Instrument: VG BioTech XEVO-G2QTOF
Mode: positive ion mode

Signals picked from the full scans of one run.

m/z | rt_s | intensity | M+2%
341.810 | 776 | 2.5e2 | -
108.962 | 776 | 2.3e2 | -
255.924 | 776 | 1.5e2 | -
153.008 | 776 | 1.5e2 | -
224.992 | 776 | 1.4e2 | -
168.998 | 776 | 1.2e2 | -
166.982 | 776 | 1.1e2 | -
158.002 | 777 | 3.8e2 | -
144.983 | 777 | 3.4e2 | -
239.891 | 777 | 1.6e2 | -
139.469 | 777 | 1.6e2 | -
143.041 | 777 | 1.4e2 | -
242.984 | 777 | 3.5e2 | -
186.979 | 777 | 3.4e2 | -
140.952 | 777 | 2.8e2 | -
274.858 | 777 | 2.1e2 | -
155.989 | 777 | 1.7e2 | -
183.961 | 777 | 1.7e2 | -
153.126 | 777 | 1.4e2 | -
125.989 | 777 | 1.2e2 | -
283.913 | 778 | 1.9e2 | -
153.957 | 778 | 1.9e2 | -
147.934 | 778 | 1.5e2 | -
112.520 | 778 | 1.4e2 | -
141.984 | 779 | 1.6e2 | -
181.987 | 779 | 1.5e2 | -
90.505 | 779 | 3.7e2 | -
181.977 | 779 | 2.6e2 | -
125.963 | 779 | 2.0e2 | -
128.972 | 779 | 1.5e2 | -
182.956 | 780 | 2.2e2 | -
153.012 | 780 | 1.6e2 | -
152.996 | 780 | 1.5e2 | -
183.966 | 780 | 1.4e2 | -
117.959 | 780 | 1.2e2 | -
183.985 | 781 | 2.3e2 | -
158.003 | 781 | 1.8e2 | -
154.967 | 782 | 3.8e2 | -
139.991 | 782 | 2.9e2 | -
111.968 | 782 | 2.0e2 | -
159.971 | 782 | 1.4e2 | -
109.023 | 784 | 2.1e2 | -
172.957 | 784 | 1.9e2 | -
219.930 | 784 | 1.3e2 | -
210.933 | 784 | 1.1e2 | -
142.961 | 784 | 2.2e2 | -
112.954 | 784 | 2.1e2 | -
199.980 | 784 | 1.4e2 | -
180.995 | 784 | 1.4e2 | -
115.961 | 784 | 1.3e2 | -
143.038 | 784 | 1.3e2 | -
180.989 | 785 | 2.7e2 | -
241.886 | 785 | 2.0e2 | -
137.988 | 786 | 2.3e2 | -
141.981 | 786 | 1.3e2 | -
149.928 | 786 | 1.3e2 | -
242.982 | 786 | 1.2e2 | -
170.465 | 786 | 1.1e2 | -
98.512 | 786 | 3.7e2 | -
140.956 | 786 | 1.8e2 | -
97.970 | 786 | 1.7e2 | -
172.979 | 786 | 1.6e2 | -
187.962 | 786 | 1.6e2 | -
126.958 | 786 | 1.3e2 | -
147.968 | 787 | 2.5e2 | -
90.008 | 787 | 2.0e2 | -
149.987 | 787 | 1.9e2 | -
201.961 | 788 | 1.4e2 | -
111.984 | 788 | 2.5e2 | -
172.953 | 788 | 1.8e2 | -
184.960 | 788 | 1.7e2 | -
172.990 | 788 | 1.5e2 | -
234.947 | 789 | 2.6e2 | -
125.962 | 789 | 1.6e2 | -
178.991 | 789 | 1.5e2 | -
287.884 | 789 | 1.2e2 | -
275.886 | 790 | 1.4e2 | -
170.465 | 790 | 1.2e2 | -
145.953 | 792 | 1.1e2 | -
210.932 | 792 | 1.1e2 | -
114.969 | 793 | 2.1e2 | -
126.954 | 793 | 2.1e2 | -
140.949 | 793 | 1.7e2 | -
131.930 | 793 | 1.2e2 | -
200.971 | 793 | 1.6e2 | -
193.931 | 794 | 1.5e2 | -
158.004 | 794 | 1.2e2 | -
241.882 | 795 | 2.7e2 | -
145.929 | 795 | 1.6e2 | -
160.965 | 795 | 1.4e2 | -
139.989 | 795 | 1.2e2 | -
169.965 | 795 | 1.9e2 | -
183.982 | 795 | 1.7e2 | -
186.977 | 795 | 1.6e2 | -
291.945 | 795 | 1.2e2 | -
202.948 | 796 | 3.1e2 | -
154.970 | 796 | 2.6e2 | -
147.931 | 796 | 1.4e2 | -
180.991 | 796 | 1.2e2 | -
169.981 | 796 | 2.2e2 | -
111.984 | 796 | 2.1e2 | -
275.891 | 796 | 1.9e2 | -
187.955 | 796 | 1.4e2 | -
193.921 | 796 | 1.3e2 | -
236.936 | 797 | 1.2e2 | -
153.958 | 797 | 1.2e2 | -
186.982 | 797 | 3.6e2 | -
98.510 | 797 | 1.8e2 | -
304.893 | 797 | 1.5e2 | -
163.938 | 798 | 1.9e2 | -
141.983 | 798 | 1.8e2 | -
90.008 | 800 | 1.4e2 | -
139.984 | 800 | 1.2e2 | -
131.930 | 800 | 1.7e2 | -
195.995 | 801 | 1.5e2 | -
117.935 | 801 | 2.0e2 | -
131.967 | 801 | 1.4e2 | -
143.962 | 802 | 3.0e2 | -
263.861 | 802 | 1.2e2 | -
149.930 | 802 | 1.2e2 | -
258.890 | 803 | 2.3e2 | -
154.989 | 803 | 2.9e2 | -
258.880 | 803 | 2.5e2 | -
145.926 | 803 | 2.1e2 | -
169.962 | 803 | 1.4e2 | -
145.957 | 804 | 1.6e2 | -
159.970 | 804 | 2.6e2 | -
111.017 | 805 | 1.6e2 | -
171.995 | 805 | 3.6e2 | -
142.957 | 805 | 2.3e2 | -
187.963 | 805 | 2.2e2 | -
275.890 | 805 | 1.4e2 | -
130.007 | 805 | 1.4e2 | -
169.975 | 806 | 3.1e2 | -
128.971 | 808 | 1.6e2 | -
195.990 | 808 | 1.1e2 | -
184.960 | 808 | 1.5e2 | -
182.966 | 809 | 2.1e2 | -
145.953 | 809 | 1.7e2 | -
172.977 | 809 | 1.6e2 | -
140.996 | 809 | 1.6e2 | -
276.900 | 809 | 1.1e2 | -
136.956 | 809 | 1.3e2 | -
145.930 | 810 | 2.5e2 | -
158.002 | 810 | 1.6e2 | -
137.964 | 810 | 1.3e2 | -
114.959 | 810 | 1.2e2 | -
107.952 | 811 | 2.3e2 | -
154.994 | 811 | 1.7e2 | -
258.883 | 811 | 1.7e2 | -
100.931 | 811 | 1.3e2 | -
126.959 | 812 | 1.3e2 | -
182.958 | 812 | 2.4e2 | -
146.941 | 813 | 1.9e2 | -
112.954 | 813 | 1.5e2 | -
159.977 | 813 | 1.7e2 | -
276.893 | 813 | 1.7e2 | -
263.861 | 813 | 1.6e2 | -
193.924 | 813 | 1.2e2 | -
160.972 | 814 | 1.2e2 | -
187.957 | 814 | 1.5e2 | -
149.933 | 814 | 1.3e2 | -
241.881 | 814 | 1.2e2 | -
154.963 | 814 | 1.8e2 | -
107.950 | 816 | 2.3e2 | -
258.888 | 816 | 2.2e2 | -
96.963 | 817 | 1.4e2 | -
117.935 | 817 | 3.4e2 | -
154.989 | 817 | 2.1e2 | -
186.980 | 817 | 2.0e2 | -
100.932 | 818 | 1.2e2 | -
263.865 | 819 | 1.7e2 | -
147.928 | 819 | 1.2e2 | -
171.994 | 819 | 2.0e2 | -
193.928 | 819 | 1.4e2 | -
131.965 | 820 | 1.4e2 | -
145.929 | 820 | 3.8e2 | -
96.962 | 820 | 1.8e2 | -
241.882 | 820 | 1.6e2 | -
154.992 | 821 | 1.2e2 | -
172.979 | 822 | 1.6e2 | -
180.987 | 822 | 1.3e2 | -
148.976 | 823 | 1.4e2 | -
140.994 | 823 | 2.4e2 | -
142.965 | 823 | 3.8e2 | -
145.932 | 823 | 2.3e2 | -
117.934 | 824 | 3.8e2 | -
154.965 | 824 | 2.5e2 | -
187.962 | 824 | 1.7e2 | -
164.945 | 825 | 2.0e2 | -
171.995 | 825 | 1.5e2 | -
235.868 | 825 | 1.5e2 | -
131.972 | 825 | 1.3e2 | -
235.878 | 826 | 1.3e2 | -
96.962 | 826 | 2.4e2 | -
142.956 | 826 | 2.9e2 | -
258.889 | 827 | 2.3e2 | -
107.951 | 827 | 2.6e2 | -
154.963 | 828 | 1.8e2 | -
241.883 | 828 | 1.7e2 | -
100.930 | 828 | 1.6e2 | -
202.949 | 828 | 1.3e2 | -
96.958 | 828 | 1.6e2 | -
263.861 | 829 | 1.7e2 | -
184.985 | 829 | 3.1e2 | -
258.884 | 829 | 1.8e2 | -
183.985 | 829 | 1.1e2 | -
143.961 | 830 | 2.8e2 | -
156.969 | 830 | 2.1e2 | -
154.959 | 830 | 1.5e2 | -
126.970 | 830 | 1.2e2 | -
182.965 | 830 | 1.8e2 | -
145.950 | 830 | 1.7e2 | -
172.977 | 831 | 1.7e2 | -
187.963 | 831 | 1.7e2 | -
182.961 | 831 | 2.6e2 | -
154.990 | 831 | 1.8e2 | -
246.864 | 831 | 1.5e2 | -
258.884 | 832 | 1.9e2 | -
145.954 | 832 | 1.6e2 | -
116.945 | 832 | 1.4e2 | -
154.967 | 834 | 1.9e2 | -
96.961 | 834 | 1.5e2 | -
156.965 | 835 | 1.9e2 | -
140.995 | 835 | 1.4e2 | -
223.064 | 835 | 1.2e2 | -
184.986 | 836 | 2.3e2 | -
100.931 | 836 | 1.9e2 | -
258.889 | 836 | 1.7e2 | -
235.871 | 837 | 1.5e2 | -
164.949 | 838 | 2.4e2 | -
116.948 | 838 | 1.4e2 | -
96.963 | 838 | 1.3e2 | -
187.964 | 838 | 2.1e2 | -
156.965 | 838 | 1.6e2 | -
96.958 | 839 | 1.9e2 | -
182.962 | 839 | 1.5e2 | -
154.989 | 839 | 1.4e2 | -
145.957 | 839 | 1.3e2 | -
184.983 | 839 | 3.0e2 | -
154.964 | 840 | 1.6e2 | -
116.946 | 841 | 1.4e2 | -
97.966 | 841 | 3.8e2 | -
161.971 | 841 | 1.4e2 | -
107.948 | 841 | 1.9e2 | -
97.969 | 843 | 3.5e2 | -
241.884 | 844 | 1.6e2 | -
154.970 | 844 | 1.4e2 | -
223.065 | 844 | 1.5e2 | -
100.931 | 844 | 1.4e2 | -
161.968 | 845 | 1.7e2 | -
145.953 | 845 | 1.6e2 | -
182.970 | 845 | 1.6e2 | -
116.949 | 845 | 1.5e2 | -
235.869 | 845 | 1.5e2 | -
154.990 | 845 | 1.3e2 | -
136.950 | 846 | 2.8e2 | -
223.061 | 846 | 1.3e2 | -
142.960 | 846 | 2.7e2 | -
169.981 | 846 | 1.6e2 | -
107.951 | 847 | 2.9e2 | -
140.994 | 847 | 1.1e2 | -
149.931 | 847 | 1.3e2 | -
145.927 | 848 | 2.5e2 | -
184.982 | 848 | 2.7e2 | -
182.962 | 849 | 1.5e2 | -
187.963 | 849 | 2.0e2 | -
183.990 | 849 | 1.5e2 | -
200.971 | 849 | 1.3e2 | -
171.992 | 849 | 1.3e2 | -
241.880 | 850 | 1.9e2 | -
100.934 | 850 | 1.8e2 | -
156.966 | 852 | 1.4e2 | -
137.962 | 852 | 1.4e2 | -
145.954 | 852 | 1.4e2 | -
142.961 | 852 | 3.1e2 | -
169.976 | 852 | 1.1e2 | -
184.985 | 853 | 2.3e2 | -
161.968 | 853 | 1.4e2 | -
130.008 | 853 | 1.4e2 | -
96.962 | 853 | 1.7e2 | -
156.968 | 853 | 1.3e2 | -
202.951 | 853 | 1.3e2 | -
235.868 | 853 | 1.2e2 | -
114.965 | 854 | 1.3e2 | -
131.928 | 854 | 1.1e2 | -
187.967 | 855 | 1.2e2 | -
131.971 | 855 | 1.3e2 | -
186.981 | 855 | 1.4e2 | -
145.956 | 856 | 2.4e2 | -
142.965 | 856 | 1.5e2 | -
182.963 | 856 | 1.7e2 | -
164.949 | 856 | 1.3e2 | -
161.967 | 857 | 1.3e2 | -
100.934 | 857 | 1.1e2 | -
140.994 | 858 | 1.7e2 | -
187.964 | 858 | 1.4e2 | -
241.889 | 858 | 1.2e2 | -
89.942 | 858 | 1.6e2 | -
154.964 | 858 | 1.3e2 | -
114.969 | 859 | 1.4e2 | -
96.960 | 860 | 2.4e2 | -
258.884 | 860 | 1.2e2 | -
125.961 | 861 | 1.6e2 | -
184.982 | 861 | 1.6e2 | -
188.958 | 861 | 1.1e2 | -
136.951 | 862 | 2.9e2 | -
147.928 | 863 | 1.6e2 | -
96.960 | 863 | 2.0e2 | -
140.995 | 863 | 1.3e2 | -
154.969 | 864 | 1.3e2 | -
100.932 | 864 | 1.5e2 | -
143.957 | 864 | 3.3e2 | -
136.946 | 864 | 1.2e2 | -
263.866 | 865 | 1.3e2 | -
145.927 | 865 | 3.3e2 | -
164.941 | 865 | 1.5e2 | -
182.962 | 865 | 1.4e2 | -
153.127 | 865 | 1.1e2 | -
156.965 | 865 | 2.8e2 | -
145.956 | 865 | 1.7e2 | -
107.949 | 867 | 3.3e2 | -
142.961 | 867 | 2.5e2 | -
184.987 | 867 | 2.0e2 | -
117.938 | 867 | 1.4e2 | -
140.997 | 867 | 1.2e2 | -
154.966 | 868 | 1.2e2 | -
172.979 | 868 | 1.1e2 | -
187.959 | 868 | 1.2e2 | -
163.967 | 869 | 1.3e2 | -
114.973 | 870 | 1.3e2 | -
142.956 | 870 | 1.3e2 | -
184.958 | 870 | 1.2e2 | -
89.940 | 870 | 1.1e2 | -
139.967 | 871 | 1.5e2 | -
100.931 | 871 | 1.5e2 | -
156.968 | 871 | 1.2e2 | -
97.968 | 871 | 2.9e2 | -
145.954 | 871 | 1.2e2 | -
171.995 | 871 | 1.2e2 | -
142.964 | 872 | 2.2e2 | -
142.953 | 872 | 1.4e2 | -
199.988 | 872 | 1.2e2 | -
117.934 | 872 | 3.8e2 | -
107.952 | 872 | 3.1e2 | -
136.952 | 872 | 1.7e2 | -
149.931 | 873 | 1.1e2 | -
182.988 | 873 | 3.5e2 | -
99.969 | 873 | 1.1e2 | -
156.964 | 873 | 2.0e2 | -
96.965 | 873 | 1.6e2 | -
182.959 | 874 | 1.8e2 | -
263.864 | 874 | 1.7e2 | -
275.885 | 874 | 1.1e2 | -
142.960 | 874 | 1.9e2 | -
158.002 | 874 | 1.3e2 | -
146.933 | 874 | 2.6e2 | -
184.986 | 874 | 1.9e2 | -
146.936 | 875 | 1.9e2 | -
142.964 | 875 | 1.8e2 | -
145.958 | 875 | 1.3e2 | -
147.930 | 876 | 1.5e2 | -
97.966 | 876 | 2.0e2 | -
89.940 | 877 | 1.1e2 | -
112.956 | 877 | 1.5e2 | -
154.989 | 878 | 2.0e2 | -
146.937 | 878 | 2.3e2 | -
156.970 | 878 | 1.3e2 | -
114.967 | 879 | 1.2e2 | -
133.949 | 880 | 1.2e2 | -
154.966 | 880 | 1.4e2 | -
169.974 | 880 | 1.3e2 | -
153.127 | 880 | 1.2e2 | -
187.961 | 881 | 1.1e2 | -
140.995 | 881 | 1.3e2 | -
139.965 | 882 | 2.1e2 | -
156.963 | 882 | 1.8e2 | -
97.968 | 882 | 3.3e2 | -
149.933 | 882 | 1.6e2 | -
236.940 | 882 | 1.5e2 | -
89.940 | 883 | 1.8e2 | -
143.964 | 883 | 1.9e2 | -
129.952 | 883 | 1.3e2 | -
117.937 | 884 | 2.5e2 | -
161.969 | 885 | 1.4e2 | -
142.960 | 885 | 3.5e2 | -
146.938 | 885 | 2.3e2 | -
184.985 | 886 | 2.2e2 | -
139.966 | 886 | 1.6e2 | -
182.964 | 886 | 1.5e2 | -
139.957 | 886 | 1.4e2 | -
145.953 | 886 | 1.8e2 | -
187.957 | 887 | 1.7e2 | -
184.991 | 887 | 2.1e2 | -
161.967 | 887 | 1.6e2 | -
96.956 | 887 | 1.1e2 | -
89.937 | 888 | 1.7e2 | -
96.964 | 889 | 1.9e2 | -
171.992 | 889 | 1.3e2 | -
158.005 | 889 | 1.2e2 | -
